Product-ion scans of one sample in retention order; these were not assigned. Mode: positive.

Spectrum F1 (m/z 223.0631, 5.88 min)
{80.948, 10}; {133.013, 7}; {152.950, 12}; {167.084, 8}; {173.923, 7}; {190.996, 8}; {199.000, 8}; {207.030, 25}; {211.013, 8}; {223.062, 100}

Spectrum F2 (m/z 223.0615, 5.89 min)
{159.968, 10}; {168.998, 11}; {180.955, 12}; {190.999, 10}; {191.999, 10}; {198.959, 14}; {207.032, 19}; {209.026, 38}; {216.996, 11}; {223.062, 100}

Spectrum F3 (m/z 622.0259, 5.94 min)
{198.124, 54}; {271.932, 42}; {287.953, 100}; {330.798, 46}; {349.950, 68}; {416.832, 48}; {510.483, 62}; {541.010, 92}; {593.922, 46}; {619.219, 50}

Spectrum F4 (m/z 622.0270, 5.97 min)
{244.916, 6}; {247.934, 5}; {267.957, 10}; {268.990, 5}; {289.941, 5}; {336.884, 5}; {477.990, 12}; {479.156, 6}; {561.006, 5}; {622.033, 100}

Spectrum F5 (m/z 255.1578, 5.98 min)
{109.100, 20}; {123.094, 15}; {123.117, 17}; {175.143, 18}; {176.936, 17}; {181.166, 19}; {195.138, 100}; {198.852, 16}; {199.032, 23}; {216.014, 19}

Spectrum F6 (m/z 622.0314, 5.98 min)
{188.036, 11}; {201.969, 8}; {247.940, 11}; {392.008, 8}; {413.943, 8}; {476.010, 8}; {540.001, 8}; {564.863, 9}; {602.025, 8}; {622.026, 100}

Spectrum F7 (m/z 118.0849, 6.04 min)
{115.506, 12}; {118.086, 100}

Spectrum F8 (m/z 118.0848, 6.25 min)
{76.927, 7}; {85.942, 10}; {118.085, 100}

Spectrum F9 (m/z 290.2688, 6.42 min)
{122.076, 8}; {127.929, 9}; {167.040, 8}; {185.978, 9}; {191.105, 13}; {205.826, 8}; {209.096, 6}; {252.073, 8}; {267.040, 9}; {290.266, 100}

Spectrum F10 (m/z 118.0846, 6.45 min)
{78.984, 12}; {118.083, 100}

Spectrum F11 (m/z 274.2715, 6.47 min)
{100.074, 11}; {173.988, 7}; {187.010, 9}; {210.966, 8}; {223.134, 13}; {254.246, 13}; {255.257, 11}; {256.250, 7}; {270.856, 9}; {274.274, 100}

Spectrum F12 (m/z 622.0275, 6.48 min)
{164.952, 9}; {241.987, 11}; {244.928, 11}; {246.783, 9}; {246.914, 11}; {348.813, 9}; {371.944, 7}; {540.004, 18}; {562.081, 8}; {622.032, 100}

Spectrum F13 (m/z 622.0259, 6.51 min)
{186.958, 6}; {265.945, 9}; {288.121, 9}; {309.950, 7}; {331.950, 11}; {413.955, 7}; {477.993, 6}; {546.866, 7}; {548.882, 7}; {622.026, 100}

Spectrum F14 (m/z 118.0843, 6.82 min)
{117.100, 19}; {118.086, 100}

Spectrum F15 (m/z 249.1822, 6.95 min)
{152.883, 7}; {188.002, 8}; {204.105, 5}; {207.004, 9}; {208.000, 7}; {214.976, 10}; {225.988, 7}; {249.184, 100}

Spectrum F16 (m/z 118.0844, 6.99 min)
{78.981, 7}; {90.902, 6}; {101.056, 4}; {118.086, 100}

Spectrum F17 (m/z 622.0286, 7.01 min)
{99.987, 12}; {101.001, 7}; {129.051, 9}; {247.929, 9}; {269.931, 10}; {285.962, 10}; {405.914, 8}; {422.945, 7}; {605.063, 8}; {622.034, 100}

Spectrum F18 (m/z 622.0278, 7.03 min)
{145.993, 6}; {194.969, 11}; {195.024, 7}; {227.924, 6}; {418.745, 6}; {472.252, 8}; {477.026, 6}; {505.030, 8}; {532.794, 6}; {622.019, 100}

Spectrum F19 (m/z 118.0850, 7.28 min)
{117.960, 9}; {118.085, 100}; {118.123, 8}

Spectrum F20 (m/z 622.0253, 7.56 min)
{110.990, 7}; {173.078, 5}; {248.926, 8}; {318.004, 5}; {351.960, 7}; {473.989, 5}; {477.989, 16}; {484.697, 5}; {586.874, 9}; {622.028, 100}

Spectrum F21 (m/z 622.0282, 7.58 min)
{181.086, 9}; {208.144, 7}; {223.002, 11}; {229.920, 9}; {248.920, 12}; {250.934, 8}; {490.759, 9}; {539.997, 10}; {620.357, 7}; {622.027, 100}

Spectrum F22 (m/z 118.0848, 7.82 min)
{100.074, 4}; {113.022, 9}; {118.084, 100}

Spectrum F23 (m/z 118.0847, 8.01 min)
{75.053, 6}; {76.928, 11}; {118.085, 100}

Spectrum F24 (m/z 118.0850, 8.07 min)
{84.960, 10}; {100.077, 8}; {101.021, 6}; {118.084, 100}

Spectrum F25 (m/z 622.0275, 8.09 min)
{155.029, 6}; {164.962, 5}; {192.919, 6}; {290.916, 6}; {292.927, 7}; {319.947, 5}; {378.884, 6}; {413.972, 10}; {541.022, 8}; {622.027, 100}

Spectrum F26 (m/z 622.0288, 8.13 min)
{228.908, 6}; {234.918, 4}; {245.935, 5}; {291.100, 6}; {352.937, 4}; {353.906, 5}; {489.081, 5}; {513.000, 5}; {583.008, 5}; {622.029, 100}

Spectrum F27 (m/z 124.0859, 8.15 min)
{123.076, 12}; {124.038, 38}; {124.086, 100}

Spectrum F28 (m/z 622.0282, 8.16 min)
{80.951, 10}; {172.960, 8}; {247.098, 7}; {252.107, 9}; {370.964, 8}; {382.820, 10}; {418.979, 7}; {540.003, 9}; {558.045, 8}; {622.027, 100}

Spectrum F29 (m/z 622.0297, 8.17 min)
{180.977, 8}; {242.931, 8}; {259.907, 7}; {265.949, 15}; {297.887, 8}; {331.954, 12}; {533.629, 8}; {558.033, 7}; {604.716, 9}; {622.029, 100}

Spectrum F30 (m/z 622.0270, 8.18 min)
{161.016, 10}; {176.123, 8}; {186.011, 9}; {243.939, 7}; {247.929, 10}; {290.919, 7}; {330.014, 7}; {377.158, 7}; {379.313, 7}; {622.029, 100}

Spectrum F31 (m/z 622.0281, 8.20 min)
{86.104, 13}; {212.916, 14}; {291.999, 9}; {334.932, 8}; {371.091, 11}; {380.936, 10}; {421.898, 8}; {447.217, 8}; {475.991, 9}; {622.035, 100}

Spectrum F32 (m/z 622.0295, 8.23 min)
{80.946, 5}; {187.055, 6}; {219.923, 9}; {252.109, 6}; {291.940, 6}; {354.970, 6}; {363.932, 6}; {402.766, 9}; {525.841, 7}; {622.031, 100}

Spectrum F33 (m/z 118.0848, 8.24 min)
{76.928, 7}; {77.927, 5}; {118.084, 100}

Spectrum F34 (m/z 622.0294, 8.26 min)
{207.116, 10}; {212.927, 9}; {394.964, 11}; {434.690, 9}; {440.672, 8}; {468.876, 11}; {484.007, 12}; {536.691, 9}; {582.517, 11}; {622.027, 100}

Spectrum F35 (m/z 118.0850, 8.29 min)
{96.988, 10}; {118.085, 100}

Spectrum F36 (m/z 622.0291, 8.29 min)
{246.928, 8}; {248.923, 9}; {285.958, 8}; {321.236, 7}; {351.962, 8}; {364.000, 7}; {371.983, 8}; {539.999, 9}; {561.530, 11}; {622.032, 100}

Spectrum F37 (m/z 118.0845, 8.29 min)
{76.929, 12}; {94.936, 10}; {118.086, 100}

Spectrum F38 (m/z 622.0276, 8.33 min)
{127.100, 6}; {229.913, 7}; {379.894, 6}; {438.791, 7}; {475.995, 9}; {531.895, 6}; {599.018, 6}; {616.676, 5}; {620.452, 5}; {622.023, 100}

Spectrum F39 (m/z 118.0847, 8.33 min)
{76.933, 21}; {118.085, 100}

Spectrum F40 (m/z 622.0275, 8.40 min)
{132.891, 8}; {143.994, 7}; {211.932, 7}; {228.909, 7}; {291.943, 9}; {297.937, 11}; {331.953, 12}; {454.112, 10}; {539.994, 7}; {622.031, 100}

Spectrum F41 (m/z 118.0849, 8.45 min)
{94.945, 10}; {118.084, 100}

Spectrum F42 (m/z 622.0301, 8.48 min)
{232.998, 11}; {247.937, 13}; {248.911, 13}; {306.937, 10}; {372.784, 9}; {514.738, 9}; {540.008, 31}; {579.801, 10}; {596.058, 11}; {622.032, 100}

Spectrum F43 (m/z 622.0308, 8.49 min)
{210.924, 83}; {269.937, 83}; {274.932, 67}; {287.954, 73}; {295.885, 87}; {307.008, 100}; {311.916, 73}; {328.993, 67}; {351.952, 70}; {413.950, 100}

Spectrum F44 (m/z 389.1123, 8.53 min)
{167.054, 31}; {202.044, 15}; {209.031, 14}; {223.061, 100}; {224.064, 15}; {225.045, 32}; {281.048, 15}; {299.062, 60}; {300.061, 12}; {365.891, 13}

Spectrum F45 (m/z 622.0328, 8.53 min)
{83.018, 12}; {141.072, 13}; {223.954, 11}; {234.951, 10}; {269.929, 14}; {285.942, 12}; {398.699, 12}; {413.997, 10}; {537.025, 10}; {622.027, 100}

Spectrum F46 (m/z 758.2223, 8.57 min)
{147.062, 25}; {299.059, 77}; {355.071, 26}; {359.028, 48}; {415.041, 22}; {429.094, 34}; {503.112, 25}; {504.119, 31}; {505.104, 20}; {758.225, 100}

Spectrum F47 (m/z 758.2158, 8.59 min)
{167.059, 17}; {239.092, 17}; {281.050, 31}; {299.061, 55}; {355.068, 25}; {359.030, 25}; {415.008, 16}; {503.113, 43}; {504.109, 28}; {758.219, 100}

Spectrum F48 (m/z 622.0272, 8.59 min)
{203.986, 8}; {225.922, 11}; {233.066, 8}; {267.937, 11}; {424.805, 9}; {475.992, 14}; {558.007, 12}; {578.906, 8}; {584.921, 9}; {622.034, 100}

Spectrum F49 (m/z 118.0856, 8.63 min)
{75.047, 5}; {118.085, 100}

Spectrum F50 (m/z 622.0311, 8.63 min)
{192.924, 13}; {196.064, 13}; {198.863, 15}; {344.926, 13}; {350.934, 15}; {417.963, 14}; {455.992, 12}; {472.810, 15}; {540.008, 26}; {622.024, 100}

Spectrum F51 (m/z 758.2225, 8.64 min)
{149.046, 13}; {225.041, 16}; {299.059, 31}; {300.056, 21}; {341.016, 14}; {342.019, 13}; {344.976, 14}; {429.090, 29}; {503.106, 26}; {758.219, 100}

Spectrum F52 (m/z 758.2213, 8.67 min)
{149.044, 26}; {225.048, 19}; {285.013, 14}; {299.060, 25}; {300.059, 15}; {344.974, 15}; {429.102, 13}; {503.104, 28}; {504.104, 19}; {758.225, 100}

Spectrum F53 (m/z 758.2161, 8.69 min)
{167.052, 33}; {281.044, 31}; {285.007, 25}; {299.060, 78}; {300.065, 24}; {355.071, 24}; {359.027, 41}; {360.029, 29}; {504.112, 27}; {758.224, 100}

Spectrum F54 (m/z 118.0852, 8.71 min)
{94.909, 5}; {118.085, 100}

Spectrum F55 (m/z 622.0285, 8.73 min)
{141.053, 10}; {208.968, 11}; {228.923, 9}; {254.997, 13}; {285.952, 11}; {312.843, 11}; {339.004, 14}; {401.243, 14}; {427.873, 10}; {622.027, 100}

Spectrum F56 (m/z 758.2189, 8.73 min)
{225.042, 89}; {239.098, 29}; {240.097, 36}; {281.054, 37}; {299.059, 100}; {344.970, 43}; {355.060, 29}; {359.031, 49}; {503.115, 53}; {758.221, 99}

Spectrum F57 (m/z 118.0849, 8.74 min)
{104.942, 14}; {118.085, 100}

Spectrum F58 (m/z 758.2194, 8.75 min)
{147.067, 33}; {149.045, 32}; {239.092, 38}; {281.057, 29}; {299.064, 86}; {301.066, 27}; {344.978, 28}; {355.065, 26}; {359.032, 52}; {758.230, 100}

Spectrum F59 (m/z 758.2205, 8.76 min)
{149.043, 35}; {240.094, 19}; {281.047, 21}; {285.018, 17}; {299.058, 62}; {355.057, 23}; {359.032, 29}; {429.083, 31}; {503.099, 25}; {758.225, 100}

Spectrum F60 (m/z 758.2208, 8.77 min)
{149.047, 35}; {225.042, 38}; {281.054, 27}; {299.065, 61}; {300.063, 28}; {341.022, 16}; {355.072, 25}; {360.018, 25}; {503.107, 27}; {758.218, 100}

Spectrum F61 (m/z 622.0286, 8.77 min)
{157.046, 12}; {289.923, 11}; {292.922, 12}; {331.940, 12}; {356.023, 14}; {415.996, 13}; {516.998, 14}; {596.564, 12}; {602.867, 11}; {622.028, 100}

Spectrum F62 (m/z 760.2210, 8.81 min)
{167.053, 53}; {225.042, 26}; {285.002, 30}; {299.059, 52}; {300.062, 58}; {355.071, 38}; {356.064, 32}; {503.111, 48}; {758.223, 100}; {760.214, 88}

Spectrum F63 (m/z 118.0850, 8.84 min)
{112.011, 10}; {118.084, 100}

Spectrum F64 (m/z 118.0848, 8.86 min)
{97.034, 14}; {108.527, 19}; {118.084, 100}

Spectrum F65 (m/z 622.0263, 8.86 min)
{162.987, 7}; {179.028, 8}; {194.014, 8}; {212.914, 8}; {224.920, 7}; {308.929, 7}; {349.964, 8}; {448.834, 8}; {540.009, 12}; {622.028, 100}

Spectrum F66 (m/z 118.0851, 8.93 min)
{116.970, 5}; {117.958, 7}; {118.085, 100}

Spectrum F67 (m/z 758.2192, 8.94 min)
{167.053, 25}; {225.045, 26}; {299.060, 47}; {341.012, 19}; {355.071, 22}; {360.030, 18}; {429.085, 48}; {503.109, 49}; {504.117, 35}; {758.219, 100}

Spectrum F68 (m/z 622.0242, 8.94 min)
{227.919, 17}; {243.930, 15}; {251.913, 13}; {256.819, 14}; {285.952, 14}; {290.915, 14}; {401.007, 18}; {416.961, 16}; {539.892, 13}; {622.030, 100}

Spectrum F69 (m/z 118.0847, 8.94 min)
{76.933, 10}; {104.935, 10}; {112.966, 8}; {118.085, 100}

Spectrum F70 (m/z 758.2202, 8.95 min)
{221.082, 28}; {225.044, 45}; {239.092, 27}; {281.051, 31}; {299.063, 64}; {355.069, 46}; {359.025, 33}; {429.085, 39}; {503.115, 30}; {758.220, 100}

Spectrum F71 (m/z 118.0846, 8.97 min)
{101.019, 3}; {118.086, 100}

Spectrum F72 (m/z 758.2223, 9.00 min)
{149.045, 23}; {225.044, 18}; {239.095, 21}; {281.049, 14}; {299.063, 64}; {355.064, 17}; {430.092, 12}; {503.106, 43}; {504.108, 17}; {758.222, 100}

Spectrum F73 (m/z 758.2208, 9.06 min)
{167.052, 16}; {239.095, 16}; {299.054, 41}; {355.068, 26}; {359.029, 34}; {429.086, 25}; {503.106, 52}; {504.113, 17}; {505.104, 19}; {758.225, 100}

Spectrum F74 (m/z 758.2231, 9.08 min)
{281.048, 18}; {299.061, 49}; {341.026, 16}; {355.067, 29}; {359.030, 19}; {415.039, 24}; {429.086, 31}; {503.105, 38}; {504.096, 15}; {758.219, 100}

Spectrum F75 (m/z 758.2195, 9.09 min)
{149.041, 20}; {225.044, 23}; {239.097, 22}; {299.062, 85}; {300.062, 29}; {359.026, 36}; {429.088, 50}; {503.104, 44}; {504.116, 26}; {758.224, 100}

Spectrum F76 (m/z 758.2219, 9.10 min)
{149.045, 14}; {239.094, 14}; {281.052, 12}; {299.060, 58}; {356.070, 14}; {359.026, 16}; {429.083, 15}; {503.107, 25}; {505.110, 14}; {758.222, 100}

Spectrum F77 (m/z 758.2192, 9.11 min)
{167.053, 12}; {299.062, 32}; {344.976, 18}; {355.072, 18}; {359.035, 13}; {429.089, 22}; {430.085, 25}; {503.113, 23}; {504.113, 30}; {758.224, 100}

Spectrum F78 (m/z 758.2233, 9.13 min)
{225.040, 21}; {239.096, 21}; {281.052, 34}; {299.063, 90}; {300.061, 21}; {355.072, 24}; {359.028, 37}; {360.019, 26}; {503.106, 48}; {758.222, 100}

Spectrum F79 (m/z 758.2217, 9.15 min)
{239.096, 25}; {267.000, 20}; {281.047, 18}; {299.061, 48}; {300.065, 18}; {341.023, 18}; {355.076, 21}; {429.090, 24}; {503.108, 33}; {758.223, 100}

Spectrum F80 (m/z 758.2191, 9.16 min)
{149.046, 18}; {239.095, 15}; {281.050, 29}; {299.057, 71}; {355.069, 14}; {359.024, 21}; {429.085, 17}; {503.108, 33}; {505.108, 23}; {758.219, 100}

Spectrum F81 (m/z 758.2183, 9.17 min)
{225.042, 27}; {239.094, 18}; {281.047, 17}; {299.061, 73}; {355.071, 28}; {359.030, 29}; {430.088, 19}; {503.105, 36}; {504.111, 22}; {758.224, 100}

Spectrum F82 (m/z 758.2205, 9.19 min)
{225.043, 25}; {239.095, 19}; {241.092, 12}; {299.059, 43}; {359.028, 15}; {415.035, 15}; {429.087, 18}; {503.105, 27}; {504.107, 14}; {758.221, 100}

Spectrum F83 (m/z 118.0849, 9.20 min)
{117.070, 7}; {117.962, 5}; {118.084, 100}

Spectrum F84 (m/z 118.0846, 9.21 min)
{117.101, 20}; {117.943, 7}; {117.961, 28}; {118.085, 100}

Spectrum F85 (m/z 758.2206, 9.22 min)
{167.055, 26}; {225.038, 22}; {281.051, 25}; {299.058, 37}; {300.061, 21}; {359.029, 31}; {429.089, 27}; {503.104, 45}; {504.109, 32}; {758.225, 100}

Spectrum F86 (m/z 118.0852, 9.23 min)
{76.931, 14}; {118.085, 100}

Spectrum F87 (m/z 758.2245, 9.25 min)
{149.043, 27}; {225.043, 30}; {239.092, 30}; {281.049, 35}; {299.059, 58}; {355.071, 48}; {359.021, 39}; {415.036, 42}; {429.090, 36}; {758.221, 100}

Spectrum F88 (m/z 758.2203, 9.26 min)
{167.056, 28}; {225.045, 21}; {239.094, 47}; {281.047, 31}; {299.062, 100}; {355.067, 21}; {359.025, 38}; {429.088, 36}; {503.103, 22}; {758.218, 89}

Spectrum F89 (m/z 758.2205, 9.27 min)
{149.043, 31}; {221.085, 30}; {225.039, 38}; {299.059, 95}; {355.068, 51}; {359.025, 43}; {415.034, 30}; {503.108, 45}; {504.108, 31}; {758.220, 100}

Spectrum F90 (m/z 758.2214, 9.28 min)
{149.042, 20}; {281.049, 18}; {299.059, 39}; {355.069, 25}; {359.033, 19}; {361.023, 15}; {429.091, 25}; {503.108, 19}; {504.107, 22}; {758.221, 100}

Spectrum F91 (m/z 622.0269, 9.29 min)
{225.937, 9}; {244.918, 11}; {250.802, 9}; {422.684, 10}; {476.001, 9}; {523.878, 10}; {540.008, 9}; {559.023, 11}; {619.473, 13}; {622.030, 100}

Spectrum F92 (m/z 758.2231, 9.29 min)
{221.082, 29}; {225.043, 45}; {239.094, 37}; {281.047, 26}; {299.061, 100}; {300.065, 33}; {355.071, 34}; {359.025, 35}; {415.036, 47}; {758.218, 73}

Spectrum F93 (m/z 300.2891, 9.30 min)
{176.143, 68}; {182.127, 76}; {190.856, 73}; {210.851, 49}; {233.938, 73}; {234.973, 73}; {255.174, 73}; {282.284, 54}; {283.239, 100}; {283.268, 59}

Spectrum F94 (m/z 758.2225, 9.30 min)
{149.041, 49}; {167.056, 44}; {221.086, 40}; {239.097, 28}; {281.051, 32}; {285.009, 31}; {299.062, 100}; {355.062, 31}; {359.026, 50}; {758.221, 85}

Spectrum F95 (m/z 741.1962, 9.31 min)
{149.045, 22}; {239.093, 27}; {299.065, 100}; {301.067, 23}; {359.029, 26}; {415.039, 36}; {429.089, 35}; {503.114, 42}; {504.108, 38}; {505.104, 34}

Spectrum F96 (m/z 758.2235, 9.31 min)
{149.045, 30}; {225.043, 28}; {239.095, 28}; {299.059, 100}; {300.064, 46}; {359.028, 37}; {415.034, 37}; {429.087, 30}; {503.114, 37}; {758.224, 68}

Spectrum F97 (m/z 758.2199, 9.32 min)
{149.043, 37}; {221.084, 34}; {225.040, 37}; {239.093, 31}; {281.054, 33}; {299.062, 100}; {359.028, 39}; {429.084, 37}; {503.116, 37}; {758.220, 80}

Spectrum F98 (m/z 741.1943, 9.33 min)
{149.040, 49}; {167.055, 29}; {221.085, 26}; {265.018, 29}; {299.061, 100}; {300.061, 26}; {355.073, 62}; {429.088, 39}; {430.087, 46}; {503.110, 61}

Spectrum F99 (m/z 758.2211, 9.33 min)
{225.039, 57}; {239.092, 36}; {281.052, 32}; {299.061, 98}; {300.062, 37}; {355.068, 30}; {359.025, 39}; {429.083, 40}; {503.098, 41}; {758.219, 100}

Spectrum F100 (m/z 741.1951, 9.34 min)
{149.047, 13}; {281.053, 23}; {299.061, 100}; {300.059, 15}; {355.067, 18}; {359.030, 48}; {360.028, 17}; {429.085, 32}; {503.104, 39}; {504.097, 15}

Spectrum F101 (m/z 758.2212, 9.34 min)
{149.043, 57}; {225.039, 35}; {239.094, 51}; {299.063, 100}; {300.066, 36}; {355.068, 39}; {359.026, 40}; {415.038, 38}; {429.086, 36}; {758.217, 85}

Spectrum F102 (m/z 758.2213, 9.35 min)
{149.044, 27}; {225.043, 17}; {239.093, 20}; {299.062, 49}; {300.067, 21}; {359.033, 21}; {429.089, 16}; {503.105, 33}; {504.104, 21}; {758.223, 100}

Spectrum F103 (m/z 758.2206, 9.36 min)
{167.053, 19}; {281.053, 33}; {299.062, 77}; {341.017, 20}; {355.069, 19}; {359.031, 18}; {429.091, 19}; {503.105, 40}; {504.105, 22}; {758.221, 100}

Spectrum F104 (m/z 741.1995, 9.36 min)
{221.078, 22}; {225.043, 49}; {239.093, 42}; {299.062, 100}; {355.067, 58}; {359.031, 30}; {429.087, 39}; {430.079, 31}; {503.110, 32}; {504.104, 46}

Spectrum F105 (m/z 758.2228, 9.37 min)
{147.065, 26}; {149.043, 24}; {167.057, 28}; {225.041, 42}; {281.048, 22}; {299.062, 78}; {355.071, 54}; {359.026, 48}; {504.108, 22}; {758.215, 100}

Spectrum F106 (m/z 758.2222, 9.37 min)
{149.044, 20}; {225.048, 15}; {239.091, 16}; {299.060, 74}; {355.068, 23}; {359.034, 29}; {429.088, 36}; {503.102, 56}; {504.105, 16}; {758.225, 100}

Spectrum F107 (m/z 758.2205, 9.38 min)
{149.044, 18}; {225.044, 17}; {239.093, 20}; {281.052, 23}; {299.060, 34}; {359.028, 23}; {429.096, 17}; {503.111, 34}; {504.106, 18}; {758.227, 100}

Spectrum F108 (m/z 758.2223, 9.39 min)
{149.044, 17}; {225.044, 18}; {281.051, 24}; {299.061, 55}; {344.976, 22}; {359.026, 36}; {429.088, 26}; {503.110, 37}; {504.107, 18}; {758.222, 100}

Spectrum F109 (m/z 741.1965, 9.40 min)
{149.044, 37}; {225.044, 25}; {239.091, 35}; {299.058, 80}; {300.061, 50}; {355.068, 49}; {359.026, 38}; {360.029, 24}; {429.086, 100}; {503.110, 80}

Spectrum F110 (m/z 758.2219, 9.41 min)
{149.046, 16}; {239.099, 15}; {281.049, 16}; {299.062, 43}; {355.068, 31}; {359.027, 29}; {415.029, 17}; {503.112, 25}; {504.106, 17}; {758.224, 100}

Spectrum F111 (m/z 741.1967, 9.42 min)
{167.055, 20}; {239.094, 42}; {299.059, 100}; {300.058, 36}; {301.060, 19}; {355.068, 39}; {359.024, 20}; {415.032, 24}; {429.087, 41}; {503.105, 59}

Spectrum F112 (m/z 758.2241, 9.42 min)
{225.045, 27}; {239.094, 42}; {281.049, 19}; {299.060, 80}; {300.061, 24}; {355.069, 35}; {359.028, 41}; {415.030, 23}; {503.103, 45}; {758.219, 100}

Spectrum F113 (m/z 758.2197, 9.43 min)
{225.041, 20}; {239.094, 17}; {281.051, 20}; {299.059, 50}; {359.030, 20}; {415.035, 20}; {416.038, 17}; {429.094, 25}; {503.108, 41}; {758.220, 100}

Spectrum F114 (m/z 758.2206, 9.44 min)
{225.039, 18}; {281.054, 38}; {299.059, 57}; {300.057, 19}; {355.069, 21}; {359.028, 31}; {429.085, 26}; {503.109, 42}; {505.103, 17}; {758.221, 100}

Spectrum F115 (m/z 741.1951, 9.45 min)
{225.046, 26}; {239.090, 40}; {281.049, 27}; {299.063, 100}; {355.068, 32}; {359.029, 45}; {429.084, 32}; {430.095, 31}; {503.110, 63}; {504.109, 29}

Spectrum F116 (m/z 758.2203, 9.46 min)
{149.044, 17}; {225.039, 12}; {281.052, 11}; {299.062, 30}; {300.063, 12}; {355.069, 20}; {359.025, 18}; {429.088, 22}; {503.106, 41}; {758.221, 100}

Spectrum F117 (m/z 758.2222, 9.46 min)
{149.045, 25}; {225.042, 25}; {239.090, 27}; {281.053, 17}; {299.062, 45}; {359.022, 27}; {415.036, 14}; {430.088, 14}; {503.102, 35}; {758.221, 100}

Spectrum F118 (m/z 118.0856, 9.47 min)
{109.015, 8}; {118.084, 100}

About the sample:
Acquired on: maXis
Run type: standard
Method: maXis
Material: tiliroside
Title: Standards and Controls Relating to Belizean Sediment Metabolome Analysis
